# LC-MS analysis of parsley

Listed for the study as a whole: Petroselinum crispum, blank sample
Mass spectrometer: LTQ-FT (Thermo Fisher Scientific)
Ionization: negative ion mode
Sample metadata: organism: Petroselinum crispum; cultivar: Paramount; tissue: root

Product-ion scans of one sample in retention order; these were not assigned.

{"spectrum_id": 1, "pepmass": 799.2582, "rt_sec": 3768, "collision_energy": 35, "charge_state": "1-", "mz_array": [755.3094,781.3712,509.2100,754.4310,780.3141,491.4214,457.2971,489.2285,669.2507,257.1227], "intensity_array": [999,772,363,275,206,197,197,157,142,133]}

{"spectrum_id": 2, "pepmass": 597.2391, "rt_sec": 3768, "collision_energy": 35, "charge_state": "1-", "mz_array": [321.2914,275.1759,578.9616,257.0934,307.1014,565.3739,535.3873,551.0690,361.1650,525.1039], "intensity_array": [999,633,326,244,167,121,116,84,78,74]}

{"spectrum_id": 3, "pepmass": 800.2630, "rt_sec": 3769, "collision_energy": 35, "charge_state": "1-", "mz_array": [781.2859,782.3295,756.3875,755.3818,508.3744,509.2342,489.2366,669.3144,490.2126,475.0632], "intensity_array": [999,751,728,714,496,481,384,342,268,241]}

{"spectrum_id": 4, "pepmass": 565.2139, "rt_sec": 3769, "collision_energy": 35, "mz_array": [487.3460,547.2442,521.3478,469.2581,443.3588,503.2168,411.3685,367.2983,359.2340,269.1025], "intensity_array": [999,720,539,333,219,152,106,98,96,93]}

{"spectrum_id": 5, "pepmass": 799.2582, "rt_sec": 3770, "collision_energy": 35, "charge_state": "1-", "mz_array": [755.4898,781.3723,509.3183,754.4911,491.2471,669.3777,780.2557,507.1606,257.0036,457.2975], "intensity_array": [999,898,385,344,207,197,188,118,118,115]}

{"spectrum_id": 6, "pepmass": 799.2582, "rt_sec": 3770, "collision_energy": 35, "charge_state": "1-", "mz_array": [781.3376,755.3208,509.2083,756.3874,782.2657,475.3564,491.2402,669.2928,457.2250,421.3094], "intensity_array": [999,741,488,415,376,235,204,202,165,152]}

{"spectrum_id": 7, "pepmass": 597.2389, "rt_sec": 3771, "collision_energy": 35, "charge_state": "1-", "mz_array": [321.2902,275.1766,579.1036,257.0956,307.1088,535.5529,361.2496,309.0585,552.8735,467.1754], "intensity_array": [999,711,565,406,242,188,113,91,86,79]}

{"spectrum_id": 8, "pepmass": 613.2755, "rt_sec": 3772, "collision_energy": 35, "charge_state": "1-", "mz_array": [538.3874,581.4503,537.2516,582.3432,383.3700,569.8705,243.1513,596.4287,175.1885,360.3982], "intensity_array": [999,893,620,398,143,125,113,108,69,64]}

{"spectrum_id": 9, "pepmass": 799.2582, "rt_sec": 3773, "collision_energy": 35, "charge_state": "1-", "mz_array": [755.3839,781.2807,509.1584,754.6691,669.3317,780.2618,475.2482,737.3571,491.2684,489.2266], "intensity_array": [999,721,361,306,218,171,127,125,123,115]}

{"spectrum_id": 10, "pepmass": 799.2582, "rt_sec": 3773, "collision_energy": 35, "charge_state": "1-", "mz_array": [781.3572,756.4119,755.3091,782.3035,509.1940,491.2522,489.1822,669.2897,507.1396,508.1458], "intensity_array": [999,956,893,739,577,360,332,285,277,248]}

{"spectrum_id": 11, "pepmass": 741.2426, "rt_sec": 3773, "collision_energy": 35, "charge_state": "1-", "mz_array": [697.2220,407.1915,723.2266,405.2214,373.1246,309.2430,663.2850,679.3395,702.9579,707.3348], "intensity_array": [999,986,668,538,465,351,213,202,200,194]}

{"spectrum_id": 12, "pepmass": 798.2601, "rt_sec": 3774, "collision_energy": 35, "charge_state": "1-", "mz_array": [754.4307,780.4976,508.2729,753.2929,456.2215,488.2827,779.8071,490.3839,736.4241,668.4016], "intensity_array": [999,372,251,249,229,161,151,150,130,124]}
